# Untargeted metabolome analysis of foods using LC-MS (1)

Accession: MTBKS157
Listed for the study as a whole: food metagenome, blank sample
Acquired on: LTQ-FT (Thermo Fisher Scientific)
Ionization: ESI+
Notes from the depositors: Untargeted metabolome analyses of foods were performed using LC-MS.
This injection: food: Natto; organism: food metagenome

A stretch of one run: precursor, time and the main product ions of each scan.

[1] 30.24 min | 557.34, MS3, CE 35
(429.279 1000) | (539.384 809) | (332.184 163) | (305.189 74) | (470.328 73) | (540.435 64) | (442.409 62) | (424.418 54) | (452.376 42) | (226.086 35) | (495.383 27) | (411.155 26) | (460.317 25) | (521.270 22)

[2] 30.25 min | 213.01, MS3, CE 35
(185.086 1000)

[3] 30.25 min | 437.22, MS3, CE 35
(243.078 1000) | (225.169 885) | (419.351 824) | (332.236 400) | (340.275 242) | (350.246 145) | (322.121 68) | (401.458 56) | (195.193 54) | (137.997 30) | (207.053 28)

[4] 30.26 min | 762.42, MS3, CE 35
(744.488 1000) | (437.401 634) | (419.210 466) | (657.462 178) | (726.324 92) | (716.510 68) | (234.995 63) | (649.413 54) | (322.349 47) | (332.186 47) | (225.134 45) | (734.217 40) | (326.124 34) | (435.517 32) | (536.493 27) | (718.341 26) | (518.592 26) | (344.005 21)

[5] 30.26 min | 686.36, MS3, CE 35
(411.179 1000) | (540.314 650) | (589.370 483) | (669.382 480) | (668.415 327) | (558.426 184) | (314.140 170) | (512.380 142) | (443.369 109) | (425.286 67) | (522.206 52) | (296.260 48) | (494.496 45) | (393.297 43) | (412.264 41) | (572.227 41) | (557.563 39) | (397.274 39)

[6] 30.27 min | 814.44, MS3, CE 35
(686.397 1000) | (589.359 834) | (796.455 678) | (668.458 448) | (539.421 378) | (797.414 267) | (411.293 181) | (443.260 144) | (305.217 71) | (521.367 58) | (650.386 57) | (623.494 50) | (778.545 44) | (571.495 39) | (622.715 26) | (540.228 24) | (669.364 23) | (491.928 23)

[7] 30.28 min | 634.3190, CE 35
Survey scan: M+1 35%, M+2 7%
(244.109 1000) | (358.250 531) | (617.387 354) | (532.205 277) | (391.252 170) | (616.414 143) | (341.122 135) | (340.206 104) | (488.234 98) | (324.235 67) | (277.135 30) | (403.198 28) | (227.042 28)

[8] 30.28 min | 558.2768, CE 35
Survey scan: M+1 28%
(374.167 1000) | (227.000 38) | (411.256 34) | (539.409 26) | (540.400 25)

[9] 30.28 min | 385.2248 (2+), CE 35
(557.385 1000) | (213.084 211) | (185.024 112) | (376.276 90) | (670.438 49) | (558.434 48) | (539.360 45) | (664.361 44) | (527.014 35) | (429.402 24)

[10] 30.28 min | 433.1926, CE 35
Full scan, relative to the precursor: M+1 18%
(415.130 1000) | (397.162 604) | (369.064 401) | (302.132 252) | (247.076 199) | (284.038 181) | (387.169 74) | (424.135 44) | (327.118 23)

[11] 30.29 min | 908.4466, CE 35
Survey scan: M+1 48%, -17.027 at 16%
(437.274 1000) | (890.435 402) | (803.502 185) | (419.321 75) | (536.507 61) | (472.174 42) | (872.438 40) | (704.603 29) | (765.732 29) | (891.384 25) | (337.131 24) | (332.235 20)

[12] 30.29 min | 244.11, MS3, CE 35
(146.937 1000) | (227.209 793) | (226.554 123) | (130.027 82) | (199.292 30) | (101.048 25) | (198.220 21)
